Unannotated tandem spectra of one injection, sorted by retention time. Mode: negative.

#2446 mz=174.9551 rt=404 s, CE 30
# Peak m/z;norm. int.
146.9592;100
174.9554;12
118.9650;8
101.0035;6
160.9758;4
100.0068;4
154.9915;3

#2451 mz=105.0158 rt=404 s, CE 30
# Peak m/z;norm. int.
70.7491;100
97.7226;41
79.4878;38
75.4742;35

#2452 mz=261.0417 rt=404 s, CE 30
# Peak m/z;norm. int.
130.0167;100
131.0123;59
218.0312;26
129.0198;26
217.0330;17
261.0398;10
243.0307;9
244.0293;8
219.0268;4

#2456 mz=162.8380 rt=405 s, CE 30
# Peak m/z;norm. int.
162.8380;100
118.9917;16
91.0539;14
142.9926;6
103.0196;3
92.0484;3
92.9947;2
87.0244;2
101.0036;2
131.0123;2
161.0262;2
133.0119;2

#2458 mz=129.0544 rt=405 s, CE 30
# Peak m/z;norm. int.
56.0315;100
129.0546;98
88.0388;97
53.9040;94
100.8891;90
76.9399;83

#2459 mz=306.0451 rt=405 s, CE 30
# Peak m/z;norm. int.
175.0191;100
174.0242;89
288.0339;71
289.0333;29
287.0395;27
131.0123;20
262.0386;19
244.0293;18
173.0269;15
143.0445;15
130.0152;15
218.0310;10
72.9680;8
61.9066;6

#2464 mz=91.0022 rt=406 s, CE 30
# Peak m/z;norm. int.
72.6979;100
63.9591;98
54.5869;94

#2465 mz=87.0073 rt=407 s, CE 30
# Peak m/z;norm. int.
70.3427;100
87.0075;84
50.0824;33
78.5986;29

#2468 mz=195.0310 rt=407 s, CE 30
# Peak m/z;norm. int.
160.8405;100
130.9911;59
89.0034;27
61.0087;12
116.9993;10
193.0153;10
92.9275;9
195.0301;9
190.9990;7
154.9915;5
119.0140;5
151.0386;5
165.8919;5
174.9973;5
67.0605;3

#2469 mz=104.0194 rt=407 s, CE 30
# Peak m/z;norm. int.
71.2889;100
72.2223;40
55.0318;32
53.4719;32

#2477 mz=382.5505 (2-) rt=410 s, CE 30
# Peak m/z;norm. int.
78.9574;100
134.0467;44
419.0452;18
339.0783;16
357.0881;12
346.0540;11
686.1473;11
158.9247;10
70.1044;9
408.0162;8
211.0021;8
272.9579;5
687.1542;5
96.9683;5
437.0591;4
196.6888;4
286.9012;4
114.2402;4
175.9586;4
115.3215;4
129.1088;3
152.0045;3
101.0151;3
56.1905;3
87.1786;3
75.0882;3

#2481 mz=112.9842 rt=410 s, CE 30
# Peak m/z;norm. int.
68.9943;100
112.9840;5

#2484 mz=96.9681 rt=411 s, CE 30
# Peak m/z;norm. int.
78.9574;100
79.9557;7

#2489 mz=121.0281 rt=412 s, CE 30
# Peak m/z;norm. int.
121.0282;100
71.1402;10
97.7153;6
76.0874;5
115.4096;5
103.1755;4
67.2490;4
53.6784;4
57.4275;4
103.9944;4

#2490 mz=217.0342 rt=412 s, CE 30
# Peak m/z;norm. int.
217.0328;100
188.0909;28
144.1024;8
87.0051;6
86.0085;5
112.9848;5
142.0855;5
130.0856;5
200.0194;3
172.0253;2
152.9959;2
199.0223;2
170.0816;2
99.9054;2
114.0910;2
189.0560;1
53.0630;1

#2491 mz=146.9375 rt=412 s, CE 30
# Peak m/z;norm. int.
102.9472;100
58.4036;67
62.2458;66
57.1396;60
75.8168;59
60.0533;58
86.9567;55

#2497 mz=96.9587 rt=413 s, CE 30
# Peak m/z;norm. int.
96.9584;100
78.9574;63
79.9556;4

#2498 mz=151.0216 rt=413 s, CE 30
# Peak m/z;norm. int.
105.0158;100
104.0196;18
130.9924;16
107.0486;11
89.0034;6
79.0900;5

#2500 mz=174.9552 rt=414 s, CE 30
# Peak m/z;norm. int.
146.9609;100
174.9556;14
118.9646;7
101.0036;5
160.9758;5
154.9915;4
100.0078;4

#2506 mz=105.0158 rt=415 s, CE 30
# Peak m/z;norm. int.
70.7485;100
78.0601;34
97.7162;32
62.4068;28
52.7767;28

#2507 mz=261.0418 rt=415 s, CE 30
# Peak m/z;norm. int.
130.0166;100
131.0123;61
129.0198;27
218.0309;27
217.0358;17
261.0432;11
243.0311;10
244.0256;8
219.0266;5

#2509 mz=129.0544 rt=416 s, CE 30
# Peak m/z;norm. int.
71.9055;100
110.5265;83
70.5935;79
68.8082;76
63.1794;71
57.0549;70

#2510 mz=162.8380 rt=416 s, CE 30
# Peak m/z;norm. int.
162.8380;100
118.9919;19
142.9910;7
70.9351;4
133.0294;2
92.9938;2

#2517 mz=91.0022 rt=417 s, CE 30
# Peak m/z;norm. int.
71.9454;100
82.7216;60
53.1790;60
77.1805;57
60.6366;55

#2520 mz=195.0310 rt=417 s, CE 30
# Peak m/z;norm. int.
160.8403;100
130.9909;73
89.0035;24
92.9275;14
61.0087;14
116.9993;13
190.9990;9
174.9973;8
195.0301;8
193.0153;8
151.0386;7
154.9933;6
75.0074;5
158.8468;4
104.9842;4

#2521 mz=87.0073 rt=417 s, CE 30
# Peak m/z;norm. int.
87.0075;100
70.9091;49
54.8021;27
76.9226;25

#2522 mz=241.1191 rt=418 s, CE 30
# Peak m/z;norm. int.
197.1288;100
241.1196;75
157.0074;12
198.1331;8
177.0150;6
137.0020;5
141.1026;5
82.0288;5
130.0856;4
112.0396;4
153.0911;4
126.0904;4
87.0075;4

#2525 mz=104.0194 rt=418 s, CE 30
# Peak m/z;norm. int.
71.2895;100
57.6618;50
81.8248;50
56.6370;47

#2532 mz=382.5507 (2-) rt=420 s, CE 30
# Peak m/z;norm. int.
78.9573;100
134.0466;62
419.0462;19
339.0783;18
272.9579;14
211.0021;14
357.0881;12
686.1473;11
158.9247;11
408.0162;10
346.0601;9
315.0265;8
96.9683;8
71.5408;7
323.4380;5
163.6213;5
370.7619;5
147.8044;5
210.8220;5
218.9193;5
168.6517;4
70.7553;4
102.5245;4

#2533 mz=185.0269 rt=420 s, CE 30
# Peak m/z;norm. int.
185.0263;100
141.0899;4
87.0075;2
164.9957;2
79.9556;2
119.8496;2

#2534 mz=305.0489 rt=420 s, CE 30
# Peak m/z;norm. int.
174.0243;100
287.0385;60
175.0192;46
288.0321;37
173.0272;36
262.0386;15
130.0166;13
129.0198;12
131.0123;11
244.0256;11
261.0436;10
220.9830;8
286.0412;8
154.9915;8
217.0359;7
277.8561;7
265.2749;6

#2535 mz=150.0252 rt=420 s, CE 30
# Peak m/z;norm. int.
105.0157;100
104.0194;58
130.9924;15
121.0281;9
58.9935;9
130.0166;8
72.9674;7
69.9188;6

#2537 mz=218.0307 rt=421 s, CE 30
# Peak m/z;norm. int.
218.0310;100
87.0051;7
112.9836;4
86.0085;3
131.0123;2
201.0159;2
200.0194;2
173.0248;1
198.9824;1
68.9942;1
172.0275;1
71.8881;1
155.0098;1
190.9865;1
178.0042;1

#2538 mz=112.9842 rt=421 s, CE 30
# Peak m/z;norm. int.
68.9943;100
112.9839;6

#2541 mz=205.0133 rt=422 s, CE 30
# Peak m/z;norm. int.
159.0082;100
158.0108;42
131.0123;18
130.0163;13
164.9957;5
175.0193;5
157.8621;4
161.0242;3

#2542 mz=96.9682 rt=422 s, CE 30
# Peak m/z;norm. int.
78.9574;100
79.9555;7

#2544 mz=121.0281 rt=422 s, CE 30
# Peak m/z;norm. int.
121.0280;100
75.0814;4
56.9977;4
113.9997;4

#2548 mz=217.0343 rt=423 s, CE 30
# Peak m/z;norm. int.
217.0328;100
87.0048;7
86.0085;6
172.1045;4
200.0194;3
112.9848;2
97.0644;2
199.0223;2
144.0314;2
153.0156;2
68.9942;2

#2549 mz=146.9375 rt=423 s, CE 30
# Peak m/z;norm. int.
71.9796;100
72.1432;88
51.7755;80
133.2626;74
107.4500;71
97.3936;66
54.7191;65
50.0979;61

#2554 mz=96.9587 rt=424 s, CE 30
# Peak m/z;norm. int.
96.9584;100
78.9574;64
79.9556;3

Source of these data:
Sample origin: Homo sapiens
MS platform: Agilent 6545 QTOF
Strain: MDA-MB-231
Genotype: control (empty vector)
Material: breast cancer cells
Extract: 80% methanol
This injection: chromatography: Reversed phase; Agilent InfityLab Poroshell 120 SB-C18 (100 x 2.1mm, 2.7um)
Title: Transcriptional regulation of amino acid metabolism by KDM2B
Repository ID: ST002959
